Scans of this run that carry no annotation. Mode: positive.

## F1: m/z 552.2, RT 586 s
210.9 27
229.1 53
266.9 11
323.0 25
323.9 100
324.9 12
342.0 76
392.9 14
439.3 43
534.4 13

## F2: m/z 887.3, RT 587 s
337.0 8
365.0 33
466.7 11
480.1 60
528.2 15
562.1 8
627.1 33
744.2 18
772.2 100
773.1 15

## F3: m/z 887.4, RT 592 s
337.0 31
365.0 39
480.1 100
481.1 24
512.2 24
528.2 13
562.2 19
627.2 44
772.2 100
773.3 25

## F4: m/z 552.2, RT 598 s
210.8 45
228.9 36
306.3 8
323.3 11
324.0 100
341.9 54
439.0 24
511.0 12
521.5 10
534.2 8

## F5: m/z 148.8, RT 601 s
72.7 3
101.8 18
102.7 7
104.8 20
112.8 6
115.3 29
116.6 100
129.9 13
130.8 7
134.6 40

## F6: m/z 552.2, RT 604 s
210.8 32
229.0 64
243.7 12
323.9 100
342.0 78
420.9 19
439.0 30
440.1 17
476.7 12
506.3 11

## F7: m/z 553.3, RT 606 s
210.8 26
229.0 29
244.0 14
324.0 68
325.0 14
342.0 100
343.1 21
421.0 11
439.1 13
522.7 9

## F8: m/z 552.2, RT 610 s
210.7 36
228.9 25
324.0 100
342.0 79
378.1 9
438.8 28
441.1 7
481.3 12
508.8 19
534.5 9

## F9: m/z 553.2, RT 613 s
210.7 27
228.9 29
323.9 100
325.1 45
342.1 89
342.9 14
420.9 14
439.0 18
440.0 15
507.4 10

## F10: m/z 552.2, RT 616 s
210.7 45
229.0 62
307.5 16
324.0 95
342.0 100
411.2 18
421.0 15
439.2 15
479.6 16
514.0 14

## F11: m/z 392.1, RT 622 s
149.0 100
150.0 10
166.7 45
167.7 6
260.4 7
277.8 5
278.7 71
279.8 8
327.5 3
382.7 3

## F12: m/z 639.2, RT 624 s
200.7 21
256.8 26
348.9 13
377.0 13
395.0 100
411.0 52
451.0 22
530.7 14
578.9 18
595.5 12

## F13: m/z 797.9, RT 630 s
409.0 12
435.0 11
485.0 15
568.1 14
599.7 17
627.3 11
666.2 11
682.2 100
683.5 28
738.8 11

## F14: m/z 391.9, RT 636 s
112.5 3
149.0 100
166.7 44
180.8 2
259.8 3
260.5 16
278.2 7
278.8 52
279.8 7
335.6 3

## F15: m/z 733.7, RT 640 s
438.4 68
463.2 59
512.2 66
564.8 100
619.3 75
683.1 63
715.3 54
716.0 54
718.1 52
724.7 70

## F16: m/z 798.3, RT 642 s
596.2 38
601.0 97
601.8 51
666.4 36
681.8 43
682.7 100
702.2 50
726.0 28
749.7 27
788.7 30

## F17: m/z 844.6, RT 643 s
375.8 25
514.9 45
575.1 27
582.2 32
710.4 49
712.7 48
715.0 100
795.1 42
827.0 25
837.6 77

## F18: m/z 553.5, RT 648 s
228.8 8
243.9 13
306.7 10
324.0 13
324.9 16
326.0 100
343.0 17
445.3 8
503.6 10
535.1 8

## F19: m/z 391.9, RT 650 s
112.7 5
149.0 100
150.0 3
166.2 5
166.8 38
244.0 2
260.4 12
278.0 4
278.8 60
279.9 5

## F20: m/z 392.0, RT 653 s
112.6 2
149.0 100
149.9 12
166.8 47
167.8 3
256.4 2
259.9 5
260.6 16
278.7 55
279.7 7

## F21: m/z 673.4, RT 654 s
300.0 100
309.8 19
381.5 10
444.4 47
542.7 62
562.8 17
622.5 33
657.0 30
658.8 28
660.9 18

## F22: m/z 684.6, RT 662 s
355.1 9
358.6 55
418.1 16
428.8 100
432.2 10
551.3 11
552.6 10
559.0 11
569.2 13
613.2 17

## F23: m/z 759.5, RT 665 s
227.0 37
282.2 64
298.6 72
312.8 63
432.9 44
499.8 41
643.2 83
731.1 38
733.8 43
746.1 100

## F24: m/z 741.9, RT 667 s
328.1 16
382.7 35
511.9 100
512.7 35
626.4 15
629.1 34
678.3 21
689.7 21
693.3 20
724.3 49

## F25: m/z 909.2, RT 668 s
430.9 48
439.9 99
512.2 97
617.4 50
675.0 49
758.2 67
790.7 75
802.0 100
862.7 48
867.9 82

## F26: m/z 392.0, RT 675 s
149.0 100
150.0 5
166.1 2
166.8 36
259.3 5
260.5 17
278.7 69
279.8 7
335.5 3
369.8 3

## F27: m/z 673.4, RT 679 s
317.5 70
359.9 100
428.2 56
447.6 59
556.3 26
620.4 24
621.2 57
629.3 72
641.1 24
648.3 40

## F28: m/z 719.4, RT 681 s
326.8 47
397.1 43
462.7 100
489.1 41
558.2 61
603.9 64
621.3 55
649.3 52
654.2 47
719.5 71

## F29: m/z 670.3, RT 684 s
285.9 25
377.1 28
402.1 100
403.8 26
427.4 26
527.0 100
557.2 84
605.5 62
666.7 24
670.4 43

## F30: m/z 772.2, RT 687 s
345.0 52
481.5 50
522.5 100
630.4 52
633.5 67
715.1 78
742.0 46
744.4 90
745.5 56
772.4 57

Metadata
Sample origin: Pseudomonas aeruginosa
Acquired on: LCQ Advantage
Strain: PA14
Treatment: taurolithocholic acid (TLCA)
Study: Biofilm inhibitor taurolithocholic acid alters colony morphology, specialized metabolism, and virulence of Pseudomonas aeruginosa
